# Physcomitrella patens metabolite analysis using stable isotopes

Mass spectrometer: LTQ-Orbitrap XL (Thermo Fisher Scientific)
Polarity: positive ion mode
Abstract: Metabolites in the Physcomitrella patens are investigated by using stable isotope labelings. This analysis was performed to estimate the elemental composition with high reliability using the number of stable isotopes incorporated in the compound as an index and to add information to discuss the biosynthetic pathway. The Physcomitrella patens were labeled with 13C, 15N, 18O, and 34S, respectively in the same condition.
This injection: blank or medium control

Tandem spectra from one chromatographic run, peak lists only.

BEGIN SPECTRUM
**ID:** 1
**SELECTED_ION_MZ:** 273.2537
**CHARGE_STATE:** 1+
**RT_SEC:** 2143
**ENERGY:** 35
#mz | Relative %
229.2896 | 100
196.2315 | 6
256.0436 | 2
239.0038 | 1
257.1088 | 1
232.9532 | 1
END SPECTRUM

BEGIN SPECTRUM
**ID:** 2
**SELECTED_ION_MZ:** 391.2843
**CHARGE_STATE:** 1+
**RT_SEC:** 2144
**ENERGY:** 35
#mz | Relative %
149.1473 | 100
279.0286 | 43
167.0662 | 24
373.1573 | 12
345.4023 | 7
297.1273 | 5
299.0530 | 5
260.1267 | 4
346.1949 | 4
298.1794 | 4
327.9935 | 4
260.8484 | 3
378.9115 | 3
350.3033 | 2
372.3883 | 2
310.2573 | 1
327.3435 | 1
180.8644 | 1
355.3893 | 1
376.1371 | 1
269.1935 | 1
322.9912 | 1
END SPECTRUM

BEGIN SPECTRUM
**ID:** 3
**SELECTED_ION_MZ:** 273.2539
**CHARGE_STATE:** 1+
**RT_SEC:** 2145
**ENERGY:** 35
#mz | Relative %
228.2030 | 100
255.2785 | 1
END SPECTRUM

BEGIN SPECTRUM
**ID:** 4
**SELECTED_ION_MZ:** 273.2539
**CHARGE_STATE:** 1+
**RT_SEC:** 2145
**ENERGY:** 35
#mz | Relative %
229.2110 | 100
196.2162 | 8
256.1705 | 5
257.0859 | 2
239.0922 | 2
242.2153 | 1
END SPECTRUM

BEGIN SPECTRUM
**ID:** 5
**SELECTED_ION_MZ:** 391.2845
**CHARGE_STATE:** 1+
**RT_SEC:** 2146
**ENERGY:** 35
#mz | Relative %
148.9493 | 100
279.0735 | 38
167.0935 | 23
260.7097 | 15
299.1150 | 10
373.1987 | 10
346.1637 | 8
296.2747 | 4
345.1119 | 3
362.9507 | 2
349.9177 | 2
276.8726 | 2
333.0998 | 2
199.2307 | 1
327.7151 | 1
200.8095 | 1
318.8954 | 1
384.9915 | 1
371.8182 | 1
263.1545 | 1
245.0528 | 1
374.3060 | 1
331.2834 | 1
304.6717 | 1
END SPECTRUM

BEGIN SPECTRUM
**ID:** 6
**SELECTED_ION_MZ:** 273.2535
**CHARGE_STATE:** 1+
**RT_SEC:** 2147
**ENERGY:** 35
#mz | Relative %
228.1986 | 100
255.1128 | 2
END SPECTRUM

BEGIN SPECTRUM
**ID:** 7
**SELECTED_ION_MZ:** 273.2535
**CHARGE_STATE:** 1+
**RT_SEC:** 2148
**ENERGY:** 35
#mz | Relative %
229.1759 | 100
228.1718 | 23
196.2115 | 12
233.0444 | 2
257.1430 | 2
211.1483 | 1
250.8088 | 1
END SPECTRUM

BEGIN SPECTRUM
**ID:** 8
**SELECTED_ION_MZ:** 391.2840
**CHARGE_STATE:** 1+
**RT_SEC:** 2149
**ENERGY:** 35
#mz | Relative %
149.1014 | 100
278.9900 | 43
167.0344 | 20
260.0462 | 13
298.7982 | 10
260.8721 | 7
373.2696 | 6
328.0508 | 4
333.2474 | 4
310.1353 | 3
345.2061 | 3
374.0264 | 3
347.2087 | 2
263.3213 | 2
355.0810 | 2
348.2130 | 2
345.9601 | 2
313.2028 | 2
368.1349 | 1
350.3020 | 1
270.1537 | 1
END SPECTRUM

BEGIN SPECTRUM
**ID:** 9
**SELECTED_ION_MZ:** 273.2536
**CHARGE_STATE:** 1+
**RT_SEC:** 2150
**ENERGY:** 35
#mz | Relative %
228.1274 | 100
255.1726 | 3
229.1956 | 1
END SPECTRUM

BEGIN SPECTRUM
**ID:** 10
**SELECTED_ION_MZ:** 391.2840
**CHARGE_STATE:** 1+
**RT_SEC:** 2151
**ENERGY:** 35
#mz | Relative %
149.0779 | 100
278.8118 | 33
166.9993 | 25
373.1297 | 19
298.9318 | 16
328.2859 | 7
333.2093 | 6
345.2466 | 4
374.1918 | 4
297.0380 | 4
345.9673 | 4
350.2631 | 4
355.9737 | 3
368.3788 | 3
257.3239 | 3
259.8142 | 3
330.9334 | 3
329.4099 | 3
251.7506 | 2
318.1272 | 2
291.2187 | 1
363.2295 | 1
294.2716 | 1
355.1407 | 1
331.6653 | 1
303.1404 | 1
151.1905 | 1
225.2291 | 1
END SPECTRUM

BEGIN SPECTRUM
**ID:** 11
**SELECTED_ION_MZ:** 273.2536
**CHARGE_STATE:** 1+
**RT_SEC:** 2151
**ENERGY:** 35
#mz | Relative %
229.1776 | 100
196.2311 | 26
228.2650 | 25
256.0645 | 10
257.1832 | 9
253.2783 | 3
232.8691 | 3
211.1778 | 2
162.0506 | 2
189.1881 | 2
145.9136 | 2
229.7846 | 1
231.8534 | 1
END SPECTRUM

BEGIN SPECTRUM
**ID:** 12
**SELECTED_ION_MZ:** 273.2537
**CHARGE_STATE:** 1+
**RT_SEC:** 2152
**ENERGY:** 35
#mz | Relative %
228.1301 | 100
255.1459 | 3
229.2623 | 2
END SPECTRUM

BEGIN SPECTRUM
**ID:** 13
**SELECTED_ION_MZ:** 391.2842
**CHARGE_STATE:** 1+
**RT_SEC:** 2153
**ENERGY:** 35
#mz | Relative %
149.0380 | 100
278.9722 | 50
166.9583 | 24
298.9598 | 11
259.7401 | 9
372.9442 | 8
297.0888 | 6
328.1129 | 5
346.0083 | 4
381.6756 | 4
355.2515 | 3
168.9697 | 3
327.3498 | 3
297.9638 | 2
345.0982 | 2
310.1913 | 2
190.9782 | 2
379.0805 | 2
305.3428 | 2
357.0395 | 2
225.1578 | 2
194.1699 | 1
183.7975 | 1
349.9753 | 1
121.0789 | 1
322.2887 | 1
363.1664 | 1
373.6974 | 1
END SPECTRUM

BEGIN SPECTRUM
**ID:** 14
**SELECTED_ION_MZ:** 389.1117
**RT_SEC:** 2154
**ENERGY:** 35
#mz | Relative %
297.0396 | 100
325.0937 | 65
371.2306 | 38
326.0251 | 28
342.9812 | 27
149.0836 | 24
344.0925 | 15
166.8912 | 13
282.1669 | 11
372.1263 | 10
283.3105 | 7
374.0872 | 5
374.9166 | 4
310.2250 | 4
223.2212 | 4
285.3041 | 4
199.1943 | 4
202.9904 | 4
147.1619 | 4
308.0378 | 3
365.8697 | 3
271.2766 | 3
284.3367 | 3
119.0398 | 3
269.2001 | 3
209.1532 | 3
355.1178 | 3
170.1598 | 3
END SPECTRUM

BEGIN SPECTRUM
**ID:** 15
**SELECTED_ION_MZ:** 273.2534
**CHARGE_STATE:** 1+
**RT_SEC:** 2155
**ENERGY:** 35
#mz | Relative %
228.1844 | 100
255.1086 | 5
229.2481 | 2
254.2778 | 2
END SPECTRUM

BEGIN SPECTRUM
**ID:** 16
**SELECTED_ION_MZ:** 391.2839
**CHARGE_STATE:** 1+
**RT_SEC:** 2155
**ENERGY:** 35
#mz | Relative %
149.0996 | 100
278.9074 | 30
167.0125 | 17
373.0769 | 10
299.1811 | 3
347.6937 | 3
260.9877 | 3
328.1367 | 3
346.2094 | 3
327.2438 | 3
259.1641 | 2
331.3469 | 2
297.3406 | 2
354.8807 | 2
349.9678 | 1
254.1440 | 1
123.1528 | 1
333.1362 | 1
201.1553 | 1
382.1720 | 1
275.1317 | 1
270.9772 | 1
END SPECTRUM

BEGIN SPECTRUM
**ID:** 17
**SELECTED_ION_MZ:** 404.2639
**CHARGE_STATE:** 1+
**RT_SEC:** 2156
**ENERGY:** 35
#mz | Relative %
341.1180 | 100
359.1011 | 28
323.0385 | 22
358.4312 | 17
241.0686 | 11
385.7634 | 10
325.1631 | 10
299.1085 | 9
223.0499 | 7
137.1473 | 6
368.6546 | 5
383.1621 | 5
215.1473 | 5
339.9651 | 4
295.2142 | 4
363.0178 | 4
182.9955 | 4
213.1693 | 3
243.0225 | 3
157.0979 | 3
177.1444 | 3
301.0967 | 3
269.1304 | 3
363.8160 | 3
306.6658 | 2
281.3291 | 2
344.0403 | 2
165.0580 | 2
END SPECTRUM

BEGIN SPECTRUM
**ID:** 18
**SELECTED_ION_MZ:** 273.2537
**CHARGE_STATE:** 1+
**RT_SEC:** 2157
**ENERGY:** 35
#mz | Relative %
228.1806 | 100
255.0477 | 5
229.2897 | 3
227.1038 | 3
196.2302 | 2
253.9703 | 2
231.0086 | 1
END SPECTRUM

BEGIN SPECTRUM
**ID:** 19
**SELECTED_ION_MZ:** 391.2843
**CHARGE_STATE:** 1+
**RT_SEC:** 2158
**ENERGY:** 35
#mz | Relative %
149.0007 | 100
278.9453 | 29
167.0940 | 24
299.0857 | 11
259.9971 | 10
260.7607 | 8
328.0891 | 7
345.0719 | 6
373.3399 | 5
331.1934 | 5
355.1129 | 4
346.0773 | 4
356.2915 | 4
349.6854 | 3
168.9539 | 3
348.0303 | 2
225.2267 | 2
209.9651 | 2
324.2481 | 2
363.4001 | 1
297.9010 | 1
173.0057 | 1
206.1945 | 1
342.3064 | 1
159.1823 | 1
166.0973 | 1
223.0888 | 1
296.7327 | 1
END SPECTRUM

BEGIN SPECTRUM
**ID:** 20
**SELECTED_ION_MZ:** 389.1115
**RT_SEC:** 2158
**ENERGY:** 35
#mz | Relative %
296.9418 | 100
325.1572 | 50
344.1685 | 27
343.0449 | 25
371.2827 | 18
149.0839 | 17
307.1063 | 12
330.4030 | 11
326.1199 | 10
308.2803 | 9
265.0523 | 7
155.1199 | 7
223.0784 | 6
365.3895 | 5
167.0753 | 5
225.1377 | 5
346.7159 | 5
342.0305 | 5
281.2916 | 4
286.1515 | 3
347.8653 | 3
279.1204 | 3
159.1612 | 3
380.7569 | 3
380.0818 | 3
185.2319 | 3
309.1129 | 3
139.0390 | 3
END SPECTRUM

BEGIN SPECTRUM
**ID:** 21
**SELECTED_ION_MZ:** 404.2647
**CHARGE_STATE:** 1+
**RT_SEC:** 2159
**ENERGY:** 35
#mz | Relative %
341.0959 | 100
358.7862 | 44
386.2081 | 24
323.0676 | 22
359.4197 | 11
325.2440 | 8
137.1346 | 7
183.1730 | 7
394.8914 | 7
195.2495 | 7
387.2598 | 7
169.0263 | 5
123.1251 | 5
241.1660 | 5
362.7228 | 5
280.8167 | 5
213.1747 | 4
177.1206 | 4
357.3148 | 4
227.2420 | 4
150.9624 | 4
375.9317 | 4
240.2682 | 4
181.0190 | 4
312.7888 | 4
207.1069 | 4
390.0633 | 3
267.1037 | 3
END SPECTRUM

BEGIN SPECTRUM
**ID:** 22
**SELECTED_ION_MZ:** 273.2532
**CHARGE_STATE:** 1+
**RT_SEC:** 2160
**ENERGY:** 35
#mz | Relative %
228.2232 | 100
255.1386 | 6
227.0539 | 4
229.2449 | 4
254.2361 | 3
230.9838 | 1
196.2368 | 1
END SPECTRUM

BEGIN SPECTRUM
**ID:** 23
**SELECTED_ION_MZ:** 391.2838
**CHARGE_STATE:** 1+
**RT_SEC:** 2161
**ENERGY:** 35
#mz | Relative %
149.0911 | 100
278.9096 | 37
166.9762 | 31
299.0750 | 13
260.2062 | 12
373.0988 | 12
260.8701 | 10
345.8599 | 6
328.1848 | 4
327.1694 | 4
349.9785 | 4
296.8930 | 4
333.3742 | 3
363.0910 | 2
298.2853 | 2
318.3240 | 2
374.1728 | 2
355.0900 | 2
253.9821 | 2
275.0795 | 2
225.0110 | 2
352.8559 | 2
334.0753 | 1
257.1877 | 1
321.1873 | 1
END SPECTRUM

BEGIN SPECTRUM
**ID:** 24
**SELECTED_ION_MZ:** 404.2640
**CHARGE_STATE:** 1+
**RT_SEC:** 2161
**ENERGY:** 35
#mz | Relative %
341.2616 | 100
359.0811 | 29
386.0999 | 24
323.1588 | 10
325.2341 | 8
358.2824 | 8
387.0911 | 7
137.1019 | 7
125.1294 | 6
300.8036 | 6
280.7782 | 5
157.1075 | 5
330.0665 | 5
306.9789 | 5
295.1731 | 4
245.0312 | 4
362.9702 | 4
220.8124 | 4
311.8077 | 3
344.4246 | 3
153.1059 | 3
237.1622 | 3
332.1107 | 3
177.2192 | 3
222.9686 | 3
169.1391 | 3
355.1727 | 3
209.2020 | 3
END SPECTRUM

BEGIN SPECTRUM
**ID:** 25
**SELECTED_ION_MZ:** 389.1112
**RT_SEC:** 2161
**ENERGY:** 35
#mz | Relative %
296.9427 | 100
371.2399 | 47
325.2403 | 34
343.1922 | 21
353.1674 | 18
379.8675 | 16
344.1743 | 16
326.1973 | 15
166.9139 | 15
148.9762 | 13
184.8599 | 10
170.1127 | 10
372.3678 | 9
370.3637 | 8
289.0307 | 7
265.0334 | 6
251.2107 | 6
308.2236 | 6
223.0408 | 5
137.1787 | 5
357.3760 | 5
307.2537 | 5
309.1569 | 4
367.6908 | 4
310.0896 | 4
119.0775 | 3
203.2332 | 3
168.9906 | 3
END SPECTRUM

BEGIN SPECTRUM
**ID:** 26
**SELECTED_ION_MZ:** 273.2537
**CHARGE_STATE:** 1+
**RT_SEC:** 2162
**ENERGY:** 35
#mz | Relative %
228.1463 | 100
255.0791 | 9
227.2385 | 7
229.1537 | 4
254.1730 | 4
256.2135 | 2
230.9561 | 1
231.8952 | 1
END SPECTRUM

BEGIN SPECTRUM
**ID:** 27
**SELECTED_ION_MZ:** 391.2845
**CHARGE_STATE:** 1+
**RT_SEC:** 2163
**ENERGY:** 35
#mz | Relative %
149.0092 | 100
279.0252 | 40
167.0771 | 18
373.3611 | 6
299.1848 | 6
355.1937 | 4
333.0308 | 4
328.1548 | 4
331.7362 | 2
259.1226 | 2
278.0186 | 2
372.7078 | 2
298.3338 | 2
217.7766 | 2
350.2332 | 2
139.1284 | 1
310.1430 | 1
361.2010 | 1
370.2189 | 1
112.9298 | 1
293.2756 | 1
374.3011 | 1
237.2009 | 1
349.3336 | 1
224.9293 | 1
END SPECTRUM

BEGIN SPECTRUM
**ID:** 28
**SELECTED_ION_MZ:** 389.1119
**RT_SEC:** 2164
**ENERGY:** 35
#mz | Relative %
297.0422 | 100
325.0922 | 48
370.9380 | 33
342.9869 | 17
343.8940 | 15
326.0904 | 12
149.1222 | 9
223.2847 | 8
371.9942 | 5
361.2186 | 5
127.1573 | 5
219.2724 | 4
241.0626 | 4
217.2595 | 4
329.1967 | 4
293.3598 | 4
347.9492 | 4
353.3083 | 4
282.7585 | 3
368.6634 | 3
170.1933 | 3
263.2817 | 3
380.3892 | 3
331.1071 | 3
201.1553 | 3
135.1810 | 3
279.7308 | 3
284.2851 | 3
END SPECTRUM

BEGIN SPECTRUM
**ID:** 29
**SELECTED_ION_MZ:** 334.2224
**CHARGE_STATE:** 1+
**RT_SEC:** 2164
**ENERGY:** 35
#mz | Relative %
288.9721 | 100
113.1008 | 89
270.7807 | 88
316.1229 | 81
292.6818 | 26
123.1389 | 25
111.1170 | 18
120.9754 | 17
317.1766 | 16
155.0875 | 15
212.8204 | 15
235.0714 | 14
260.1827 | 14
130.9728 | 14
253.1802 | 13
230.9562 | 11
204.1501 | 8
238.9429 | 8
156.9877 | 8
169.1522 | 8
193.1648 | 8
164.8571 | 7
198.9558 | 7
314.3177 | 7
229.0105 | 7
299.3051 | 7
222.2601 | 6
274.0046 | 6
END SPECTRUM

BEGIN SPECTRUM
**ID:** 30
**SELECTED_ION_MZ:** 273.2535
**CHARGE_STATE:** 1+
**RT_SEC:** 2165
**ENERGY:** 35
#mz | Relative %
255.0778 | 100
213.1194 | 7
231.2296 | 5
189.2007 | 5
237.1691 | 5
232.0661 | 4
260.3042 | 4
256.1109 | 4
250.3011 | 3
264.7099 | 3
192.1303 | 3
177.0811 | 3
229.1728 | 2
201.0134 | 2
156.8776 | 2
149.1183 | 2
123.1673 | 2
245.2989 | 2
256.8625 | 1
233.1281 | 1
184.9040 | 1
241.9995 | 1
245.9681 | 1
219.2455 | 1
END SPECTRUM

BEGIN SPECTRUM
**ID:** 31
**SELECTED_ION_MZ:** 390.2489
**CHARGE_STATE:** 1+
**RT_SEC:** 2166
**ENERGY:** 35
#mz | Relative %
149.0568 | 100
278.8506 | 40
166.9962 | 21
260.0221 | 15
299.1079 | 11
373.0378 | 9
260.8117 | 8
328.1523 | 5
345.1302 | 4
350.0506 | 4
370.1996 | 4
346.0417 | 3
355.0494 | 3
374.0792 | 3
258.2975 | 2
310.2078 | 2
297.2926 | 2
353.1300 | 2
315.1093 | 2
356.2887 | 2
170.0499 | 2
377.2835 | 1
333.3239 | 1
368.9037 | 1
329.1923 | 1
379.0704 | 1
242.9462 | 1
220.1459 | 1
END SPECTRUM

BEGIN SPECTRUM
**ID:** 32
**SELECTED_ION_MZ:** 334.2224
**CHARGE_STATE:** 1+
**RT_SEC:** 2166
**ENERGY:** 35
#mz | Relative %
316.1671 | 100
270.8626 | 75
289.1019 | 61
113.0858 | 50
288.3210 | 36
213.0336 | 23
153.0971 | 23
317.1511 | 22
123.1037 | 20
306.2341 | 18
136.9869 | 17
163.0342 | 15
292.9348 | 14
275.1974 | 12
260.1968 | 12
150.9681 | 11
125.0917 | 11
258.0386 | 11
226.0335 | 10
255.1547 | 10
173.0154 | 10
230.7774 | 10
141.0094 | 9
100.8902 | 9
170.9873 | 9
313.7040 | 8
199.1660 | 8
216.1713 | 8
END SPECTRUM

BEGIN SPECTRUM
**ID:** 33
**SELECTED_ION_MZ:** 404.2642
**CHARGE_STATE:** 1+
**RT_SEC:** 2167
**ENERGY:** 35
#mz | Relative %
341.2603 | 100
359.0218 | 56
322.9790 | 21
387.0895 | 21
340.3418 | 18
358.0847 | 17
386.1533 | 10
195.1659 | 7
307.3457 | 7
241.2114 | 6
167.1445 | 6
155.0793 | 6
325.2575 | 5
224.8147 | 5
137.1433 | 5
213.0626 | 5
265.1381 | 5
261.1606 | 5
227.2195 | 4
344.0205 | 4
266.7377 | 4
177.2105 | 4
362.8575 | 4
222.9772 | 3
157.0576 | 3
351.1433 | 3
294.1779 | 3
282.9900 | 3
END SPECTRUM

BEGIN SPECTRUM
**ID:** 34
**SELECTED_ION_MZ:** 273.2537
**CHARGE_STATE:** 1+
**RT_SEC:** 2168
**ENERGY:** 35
#mz | Relative %
255.1891 | 100
227.0045 | 14
231.8322 | 12
215.2060 | 11
149.0958 | 7
163.2035 | 6
123.1667 | 6
256.7881 | 5
196.2148 | 5
210.0448 | 4
137.0236 | 4
195.0594 | 4
189.1724 | 4
245.0168 | 4
213.2093 | 4
217.2131 | 3
250.2529 | 3
194.1644 | 3
235.2423 | 3
238.2257 | 3
191.1569 | 3
233.0485 | 2
239.0989 | 2
144.8887 | 2
138.9181 | 2
237.1552 | 2
229.2207 | 2
259.1288 | 2
END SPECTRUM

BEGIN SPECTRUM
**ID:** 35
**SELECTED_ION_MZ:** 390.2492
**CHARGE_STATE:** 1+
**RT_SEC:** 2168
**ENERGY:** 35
#mz | Relative %
149.0591 | 100
278.9029 | 35
166.9401 | 28
299.0293 | 12
260.7072 | 12
373.0886 | 11
374.2675 | 4
327.7937 | 3
346.2134 | 2
170.1378 | 2
349.7987 | 2
183.9525 | 2
292.3632 | 2
113.0646 | 2
349.0521 | 2
328.4000 | 2
121.0862 | 2
333.2302 | 2
211.2032 | 2
258.2465 | 1
182.1674 | 1
285.9459 | 1
383.1983 | 1
297.0537 | 1
235.2880 | 1
134.9188 | 1
END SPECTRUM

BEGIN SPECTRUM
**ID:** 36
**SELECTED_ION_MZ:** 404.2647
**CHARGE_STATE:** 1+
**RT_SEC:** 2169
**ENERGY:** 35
#mz | Relative %
341.4004 | 100
358.8191 | 52
386.1635 | 48
386.9778 | 19
325.1695 | 19
227.0573 | 17
323.0855 | 11
167.0207 | 10
241.2128 | 9
195.2013 | 9
225.0929 | 8
344.0973 | 7
201.2516 | 7
208.8724 | 6
154.9807 | 6
265.2615 | 6
283.3322 | 6
153.1132 | 6
157.1044 | 6
395.9287 | 5
176.9781 | 5
307.0831 | 5
362.9950 | 5
372.9804 | 5
387.6673 | 4
239.0069 | 4
315.0881 | 4
295.0556 | 4
END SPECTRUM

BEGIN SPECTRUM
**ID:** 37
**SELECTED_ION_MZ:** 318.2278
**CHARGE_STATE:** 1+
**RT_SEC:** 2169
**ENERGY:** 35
#mz | Relative %
272.8737 | 100
254.9666 | 64
300.0892 | 31
137.0656 | 31
215.1068 | 26
276.9610 | 23
300.9701 | 23
239.1700 | 21
159.0207 | 14
123.0439 | 12
282.2506 | 10
237.2984 | 6
260.1650 | 5
109.0721 | 5
97.1127 | 5
297.7686 | 5
220.9643 | 5
121.1026 | 4
295.0802 | 4
177.1926 | 4
244.2064 | 4
172.0436 | 4
258.0203 | 3
195.0912 | 3
155.1651 | 3
231.9035 | 3
290.7843 | 3
153.0099 | 3
END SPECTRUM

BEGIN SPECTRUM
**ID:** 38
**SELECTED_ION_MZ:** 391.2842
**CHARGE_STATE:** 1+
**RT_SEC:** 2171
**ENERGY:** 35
#mz | Relative %
149.1104 | 100
278.9316 | 30
167.0161 | 24
373.1942 | 13
299.1481 | 11
328.1929 | 5
374.3252 | 5
346.1858 | 4
278.2339 | 4
259.8532 | 3
228.0960 | 2
350.0028 | 2
361.1591 | 2
270.0633 | 2
345.1505 | 2
266.9660 | 2
327.2752 | 2
296.9500 | 2
331.1638 | 2
112.8884 | 2
178.8351 | 2
273.1087 | 1
256.7604 | 1
293.2132 | 1
169.2100 | 1
348.1199 | 1
250.3005 | 1
END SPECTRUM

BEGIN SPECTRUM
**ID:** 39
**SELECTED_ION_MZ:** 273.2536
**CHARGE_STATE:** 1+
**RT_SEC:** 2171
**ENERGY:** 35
#mz | Relative %
228.2262 | 100
255.1334 | 30
231.1409 | 3
245.1768 | 3
252.0515 | 2
196.1438 | 2
149.1976 | 2
253.1558 | 1
211.1583 | 1
237.1496 | 1
163.2058 | 1
254.2498 | 1
123.0632 | 1
160.9203 | 1
END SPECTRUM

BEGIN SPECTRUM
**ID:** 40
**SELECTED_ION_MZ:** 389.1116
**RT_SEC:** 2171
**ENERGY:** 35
#mz | Relative %
296.9016 | 100
342.9654 | 29
371.2215 | 28
325.1597 | 26
344.1315 | 21
326.0446 | 21
149.1501 | 14
370.4333 | 11
352.9897 | 8
166.9784 | 7
195.1571 | 5
347.9680 | 5
372.1801 | 5
141.0318 | 5
307.0533 | 5
153.0635 | 4
219.1368 | 4
133.1639 | 4
308.2272 | 4
289.3333 | 3
309.3552 | 3
282.9590 | 3
335.1724 | 3
213.2183 | 3
223.0143 | 3
266.3223 | 2
330.1848 | 2
285.9427 | 2
END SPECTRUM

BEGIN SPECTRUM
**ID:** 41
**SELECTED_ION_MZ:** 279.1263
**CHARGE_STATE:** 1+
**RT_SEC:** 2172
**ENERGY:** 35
#mz | Relative %
235.0390 | 100
193.0588 | 64
220.9752 | 39
263.1761 | 37
204.8219 | 27
261.2853 | 26
253.0700 | 23
207.1188 | 18
237.0541 | 12
201.2129 | 9
149.0905 | 8
208.9836 | 7
224.9039 | 4
233.1895 | 4
258.7218 | 3
167.0737 | 3
95.0510 | 3
194.9924 | 3
239.0797 | 3
211.1214 | 2
238.0292 | 2
123.1125 | 2
185.1216 | 2
97.1274 | 2
191.1969 | 1
223.1803 | 1
197.2498 | 1
125.9912 | 1
END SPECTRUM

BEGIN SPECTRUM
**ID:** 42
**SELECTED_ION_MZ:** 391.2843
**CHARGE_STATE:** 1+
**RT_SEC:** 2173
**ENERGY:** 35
#mz | Relative %
149.1040 | 100
278.9814 | 41
167.1707 | 24
298.9652 | 14
373.0804 | 10
327.8188 | 8
355.1678 | 5
345.2030 | 3
382.1215 | 3
297.1587 | 3
237.1979 | 3
346.0771 | 3
151.0787 | 2
349.9784 | 2
259.2475 | 2
232.0614 | 2
209.1649 | 1
256.8524 | 1
123.0952 | 1
177.1384 | 1
315.1463 | 1
333.3735 | 1
274.0128 | 1
END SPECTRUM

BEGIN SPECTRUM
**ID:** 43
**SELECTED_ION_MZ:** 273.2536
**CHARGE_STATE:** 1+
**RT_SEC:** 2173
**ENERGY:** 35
#mz | Relative %
228.2022 | 100
255.0711 | 26
227.1756 | 7
214.9312 | 3
245.0822 | 3
237.0630 | 3
232.0070 | 2
231.1942 | 2
260.7803 | 2
246.0667 | 2
135.0582 | 1
163.2002 | 1
217.2533 | 1
256.0150 | 1
213.2646 | 1
177.1076 | 1
264.0739 | 1
196.1772 | 1
207.0721 | 1
END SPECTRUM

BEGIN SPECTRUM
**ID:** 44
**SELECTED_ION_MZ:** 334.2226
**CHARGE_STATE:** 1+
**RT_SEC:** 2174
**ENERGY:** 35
#mz | Relative %
288.8447 | 100
112.9675 | 34
293.0485 | 24
315.8441 | 23
253.1573 | 23
277.1392 | 21
313.9611 | 20
153.0717 | 18
170.8466 | 15
246.1283 | 14
306.2719 | 14
299.0984 | 12
140.9482 | 11
317.1972 | 10
325.9369 | 10
324.7544 | 10
123.1174 | 8
180.2003 | 7
231.2771 | 7
127.8456 | 6
295.7515 | 6
285.1143 | 6
300.2578 | 5
190.0600 | 5
259.9965 | 4
195.0126 | 4
297.9949 | 4
125.0807 | 4
END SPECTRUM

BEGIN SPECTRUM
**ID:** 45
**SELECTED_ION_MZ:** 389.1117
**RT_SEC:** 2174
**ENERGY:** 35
#mz | Relative %
297.0130 | 100
325.0604 | 22
371.2763 | 22
343.0705 | 19
344.1070 | 12
326.0766 | 12
149.0774 | 10
307.1299 | 10
372.2128 | 8
281.1313 | 7
353.0193 | 5
137.1359 | 5
225.1912 | 5
308.0275 | 5
345.7047 | 4
194.9965 | 4
347.0292 | 4
369.9181 | 4
347.9959 | 4
169.0051 | 4
354.2427 | 4
309.0756 | 3
324.0385 | 3
373.0672 | 3
157.0522 | 3
269.0766 | 3
332.8660 | 3
191.2108 | 3
END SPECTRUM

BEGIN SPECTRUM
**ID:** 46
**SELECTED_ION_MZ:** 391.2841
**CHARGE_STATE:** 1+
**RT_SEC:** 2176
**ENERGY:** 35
#mz | Relative %
148.9900 | 100
278.9357 | 36
167.0542 | 29
372.9590 | 16
299.1106 | 8
345.3264 | 6
327.9591 | 6
259.3003 | 4
373.9612 | 3
349.8733 | 2
197.0607 | 2
356.3169 | 2
297.9797 | 2
225.0654 | 2
379.9173 | 2
355.1212 | 2
278.2162 | 2
297.1053 | 1
332.0444 | 1
277.3039 | 1
319.1861 | 1
233.2190 | 1
275.0134 | 1
304.3093 | 1
END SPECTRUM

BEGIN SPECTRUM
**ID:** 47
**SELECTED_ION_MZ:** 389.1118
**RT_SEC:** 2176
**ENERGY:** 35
#mz | Relative %
296.9054 | 100
371.0721 | 45
325.0363 | 33
326.3205 | 15
343.2122 | 14
149.1665 | 14
344.1268 | 13
167.0942 | 9
223.1911 | 8
353.1507 | 7
289.2206 | 6
380.3003 | 6
373.8112 | 6
284.2145 | 6
283.1336 | 6
347.9282 | 5
306.7229 | 4
371.8530 | 4
308.3273 | 4
133.1510 | 4
329.7087 | 3
273.9704 | 3
309.2700 | 3
191.2144 | 3
287.2275 | 3
265.2721 | 3
178.8980 | 3
328.9791 | 3
END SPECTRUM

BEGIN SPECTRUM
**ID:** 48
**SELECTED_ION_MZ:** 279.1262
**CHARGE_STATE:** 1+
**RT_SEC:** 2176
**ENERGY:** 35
#mz | Relative %
235.0122 | 100
193.0582 | 80
221.0245 | 52
263.0684 | 48
207.1237 | 27
261.2615 | 25
253.0002 | 22
205.0221 | 21
237.1102 | 18
209.1425 | 16
149.1432 | 13
167.1109 | 12
201.1671 | 7
210.9134 | 7
225.0596 | 6
153.1857 | 3
270.7186 | 3
123.0274 | 3
183.2237 | 3
159.0989 | 3
227.0204 | 3
179.1504 | 3
251.2523 | 2
239.0012 | 2
222.8987 | 2
233.2346 | 2
95.0360 | 2
109.0399 | 2
END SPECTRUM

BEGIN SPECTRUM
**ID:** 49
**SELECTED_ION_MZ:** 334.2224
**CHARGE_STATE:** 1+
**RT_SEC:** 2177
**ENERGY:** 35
#mz | Relative %
316.2589 | 100
288.8760 | 83
270.7143 | 77
113.0316 | 34
111.0711 | 29
288.1806 | 27
293.0233 | 22
99.1029 | 19
123.0459 | 18
170.0776 | 17
219.1326 | 17
230.9580 | 12
285.2301 | 12
260.2069 | 10
214.7956 | 10
276.3154 | 9
153.1958 | 8
229.0337 | 7
173.1576 | 7
178.8884 | 7
306.1288 | 7
217.2345 | 7
303.1302 | 7
299.2203 | 7
145.0243 | 6
155.0897 | 6
117.1464 | 6
101.1111 | 6
END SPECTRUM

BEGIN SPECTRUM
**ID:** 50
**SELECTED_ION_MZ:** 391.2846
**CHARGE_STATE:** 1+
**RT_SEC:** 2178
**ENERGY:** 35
#mz | Relative %
149.1280 | 100
279.1470 | 39
167.0315 | 27
299.1364 | 11
373.2132 | 9
345.9540 | 8
328.2797 | 5
261.0166 | 4
259.2852 | 4
355.3539 | 3
381.9990 | 2
344.6978 | 2
347.3858 | 2
337.2084 | 2
373.9102 | 2
296.9538 | 2
319.0012 | 2
169.1242 | 1
250.3141 | 1
326.9277 | 1
122.9526 | 1
256.2101 | 1
282.2026 | 1
254.0312 | 1
186.2145 | 1
149.9826 | 1
331.1140 | 1
END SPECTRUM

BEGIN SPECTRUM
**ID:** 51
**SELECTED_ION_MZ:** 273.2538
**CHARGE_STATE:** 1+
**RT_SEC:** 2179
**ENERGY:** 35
#mz | Relative %
228.2852 | 100
255.0384 | 24
256.0765 | 4
217.2574 | 3
213.1517 | 3
232.2542 | 2
196.1285 | 2
185.2335 | 2
199.1820 | 2
149.1291 | 2
135.0957 | 2
215.0414 | 2
146.9908 | 1
245.2253 | 1
229.2540 | 1
163.0425 | 1
END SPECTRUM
